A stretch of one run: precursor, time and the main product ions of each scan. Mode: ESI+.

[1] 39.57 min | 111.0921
Product m/z	Relative
70.066	44
88.005	503
97.010	999
106.015	215
111.092	340

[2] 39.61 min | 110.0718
Product m/z	Relative
87.005	999
96.010	363
110.072	65

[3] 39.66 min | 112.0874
Product m/z	Relative
70.943	41
89.003	390
98.008	999
107.013	194
112.088	242

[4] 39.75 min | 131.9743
Product m/z	Relative
62.930	46
88.005	574
89.002	130
97.010	999
98.008	311
100.014	54
106.015	183
115.964	216
116.972	51
117.960	66

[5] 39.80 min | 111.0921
Product m/z	Relative
69.071	40
70.066	90
88.005	402
97.010	999
106.015	184
111.092	727

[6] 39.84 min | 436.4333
Product m/z	Relative
57.071	509
71.086	592
77.042	210
79.022	278
85.102	445
91.058	287
93.037	615
95.016	352
117.074	456
357.355	999

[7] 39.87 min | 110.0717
Product m/z	Relative
87.005	999
96.010	363
110.072	154

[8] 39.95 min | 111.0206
Product m/z	Relative
87.005	44
88.005	473
97.010	999
106.015	165

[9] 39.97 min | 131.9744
Product m/z	Relative
62.930	91
88.005	500
89.003	200
90.904	94
97.010	999
98.008	335
106.015	169
107.013	74
115.964	253
121.966	82

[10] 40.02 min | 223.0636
Product m/z	Relative
52.888	511
75.488	489
75.920	496
79.197	597
90.622	572
94.362	508
95.377	540
99.390	563
170.269	557
223.063	999

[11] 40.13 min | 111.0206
Product m/z	Relative
88.005	379
97.010	999
106.015	200

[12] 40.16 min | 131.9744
Product m/z	Relative
62.930	70
88.005	511
89.003	157
90.904	79
97.010	999
98.008	268
106.015	193
115.965	218
116.973	67
121.967	95

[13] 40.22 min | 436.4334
Product m/z	Relative
57.071	464
71.086	499
77.043	303
79.022	301
85.102	436
93.037	702
95.016	414
117.073	420
357.355	999
436.431	244

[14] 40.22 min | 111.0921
Product m/z	Relative
70.066	127
88.005	484
97.010	999
106.015	183
111.092	860

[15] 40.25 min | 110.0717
Product m/z	Relative
77.999	41
87.005	999
96.010	432
110.072	102

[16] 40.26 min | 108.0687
Product m/z	Relative
67.043	130
77.066	58
85.007	190
93.045	71
94.013	150
108.069	999

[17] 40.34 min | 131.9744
Product m/z	Relative
62.930	97
88.005	453
89.003	143
97.010	999
98.008	265
106.015	188
115.964	239
117.960	62
121.966	105
122.019	67

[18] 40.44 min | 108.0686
Product m/z	Relative
67.043	200
68.050	67
85.008	184
93.046	69
94.013	71
108.069	999

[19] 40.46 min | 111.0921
Product m/z	Relative
70.066	137
88.005	491
97.010	999
106.015	177
111.092	749

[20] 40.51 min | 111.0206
Product m/z	Relative
70.066	164
88.005	367
94.066	43
97.010	999
106.015	246
111.021	43

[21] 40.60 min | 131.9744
Product m/z	Relative
62.930	65
88.005	540
89.003	150
90.904	80
97.010	999
98.008	209
106.015	175
115.965	232
116.973	59
121.967	82

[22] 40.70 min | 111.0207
Product m/z	Relative
70.066	104
88.005	431
97.010	999
106.015	220
111.021	40

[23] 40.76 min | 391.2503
Product m/z	Relative
57.071	195
71.086	92
85.065	142
148.990	357
149.023	999
167.001	131
175.892	59
226.953	64
238.077	73
288.166	66

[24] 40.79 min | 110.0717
Product m/z	Relative
87.005	999
96.010	394
110.072	124

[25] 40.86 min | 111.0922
Product m/z	Relative
70.066	49
88.005	470
97.010	999
106.015	209
111.092	371

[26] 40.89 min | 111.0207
Product m/z	Relative
70.066	114
88.005	491
97.010	999
106.015	162
111.021	57

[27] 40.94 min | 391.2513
Product m/z	Relative
57.071	199
71.086	268
85.066	44
88.970	103
130.980	159
148.991	999
149.023	406
167.001	715
167.034	52
279.126	48

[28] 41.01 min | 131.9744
Product m/z	Relative
88.005	518
89.003	155
90.904	50
97.010	999
98.008	275
106.015	157
115.965	224
116.972	56
117.960	55
121.966	61

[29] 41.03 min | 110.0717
Product m/z	Relative
87.005	999
96.010	471
110.072	143

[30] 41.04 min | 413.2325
Product m/z	Relative
87.911	41
170.878	37
188.983	110
242.095	133
259.977	43
301.108	265
329.172	65
352.131	38
407.926	37
413.232	999

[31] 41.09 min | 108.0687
Product m/z	Relative
53.935	58
67.043	214
68.050	99
68.096	66
73.944	57
81.058	76
94.013	107
108.069	999

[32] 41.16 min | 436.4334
Product m/z	Relative
57.071	504
71.086	484
77.043	251
79.022	315
85.102	313
91.058	222
93.037	522
95.017	444
117.073	437
357.354	999

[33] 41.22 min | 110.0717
Product m/z	Relative
87.005	999
96.010	413
110.072	89

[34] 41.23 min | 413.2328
Product m/z	Relative
170.798	54
188.982	83
206.050	56
242.094	163
301.109	175
329.173	69
413.231	999

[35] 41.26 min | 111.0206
Product m/z	Relative
70.066	108
88.005	427
97.010	999
106.015	156

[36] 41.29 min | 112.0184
Product m/z	Relative
75.922	43
89.003	546
89.029	44
98.008	999
106.963	54
107.013	184

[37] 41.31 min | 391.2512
Product m/z	Relative
57.071	225
71.086	228
85.066	41
88.970	115
130.980	128
148.990	999
149.023	515
167.001	522
167.034	47
279.126	71

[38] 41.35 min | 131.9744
Product m/z	Relative
62.930	133
88.005	606
89.003	200
90.904	81
97.010	999
98.008	493
106.015	203
107.013	74
115.964	282
121.967	79

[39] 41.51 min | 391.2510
Product m/z	Relative
57.071	265
71.086	309
75.920	75
85.066	64
88.970	113
130.980	153
148.991	999
149.023	912
167.001	543
167.034	71

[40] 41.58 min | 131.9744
Product m/z	Relative
62.930	85
88.005	448
89.003	184
97.010	999
98.008	295
106.015	199
107.013	74
115.964	200
117.960	77
121.967	113

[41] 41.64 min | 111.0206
Product m/z	Relative
68.050	47
70.066	196
88.005	333
97.010	999
106.015	205

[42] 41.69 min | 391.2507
Product m/z	Relative
57.071	226
71.086	294
85.102	80
88.970	119
92.012	61
130.980	130
148.990	790
149.023	999
167.001	575
167.034	87

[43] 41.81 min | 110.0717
Product m/z	Relative
87.005	999
96.010	354
110.072	87

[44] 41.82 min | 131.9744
Product m/z	Relative
88.005	483
89.003	151
97.010	999
98.008	262
100.014	53
106.015	174
107.013	47
115.964	212
117.960	54
121.967	50

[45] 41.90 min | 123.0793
Product m/z	Relative
55.935	134
72.938	685
79.055	71
81.071	63
82.053	999
84.980	49
90.948	644
108.959	412
113.964	128
117.958	62

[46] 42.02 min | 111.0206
Product m/z	Relative
88.005	502
97.010	999
106.015	200
111.021	44

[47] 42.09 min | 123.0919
Product m/z	Relative
55.935	19
72.938	103
79.055	10
82.053	192
90.948	117
99.948	11
106.848	10
108.959	72
113.964	20
123.092	999

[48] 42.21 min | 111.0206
Product m/z	Relative
70.066	130
88.005	517
97.010	999
106.015	194
111.021	63

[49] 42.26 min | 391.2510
Product m/z	Relative
57.071	99
71.086	119
75.872	61
92.010	67
130.979	87
148.990	462
149.023	999
167.001	470
278.220	60
303.860	66

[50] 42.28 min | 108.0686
Product m/z	Relative
66.010	36
67.030	56
67.038	46
67.043	133
68.050	82
81.058	64
93.045	94
108.069	999

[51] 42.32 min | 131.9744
Product m/z	Relative
62.930	99
88.005	515
89.003	201
97.010	999
98.008	364
106.015	199
115.964	303
116.972	81
117.960	104
121.966	150

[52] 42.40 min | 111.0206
Product m/z	Relative
70.066	114
88.005	307
97.010	999
106.015	206
111.021	45

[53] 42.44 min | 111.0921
Product m/z	Relative
70.066	132
88.005	375
97.010	999
106.015	185
111.092	852

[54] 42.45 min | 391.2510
Product m/z	Relative
57.071	197
71.086	193
88.970	91
130.980	98
148.990	444
149.023	999
165.981	66
167.001	293
182.809	67
359.048	71

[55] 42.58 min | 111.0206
Product m/z	Relative
70.066	69
78.995	46
88.005	344
97.010	999
106.015	225
111.021	52

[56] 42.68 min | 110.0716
Product m/z	Relative
78.000	43
87.005	999
96.010	361
110.072	107

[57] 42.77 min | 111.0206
Product m/z	Relative
70.066	92
78.995	45
87.005	47
88.005	460
97.010	999
106.015	205
111.021	42

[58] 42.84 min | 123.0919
Product m/z	Relative
55.935	21
72.938	93
82.053	128
90.948	115
99.948	10
108.959	63
112.063	9
113.964	29
117.959	10
123.092	999

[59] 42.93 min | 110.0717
Product m/z	Relative
87.005	999
96.010	371
110.072	96

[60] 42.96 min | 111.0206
Product m/z	Relative
70.066	83
88.005	369
97.010	999
106.015	202
111.021	48

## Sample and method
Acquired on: Q Exactive
Run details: method: iterative inclusion list acquisition; run type: blank
Dataset: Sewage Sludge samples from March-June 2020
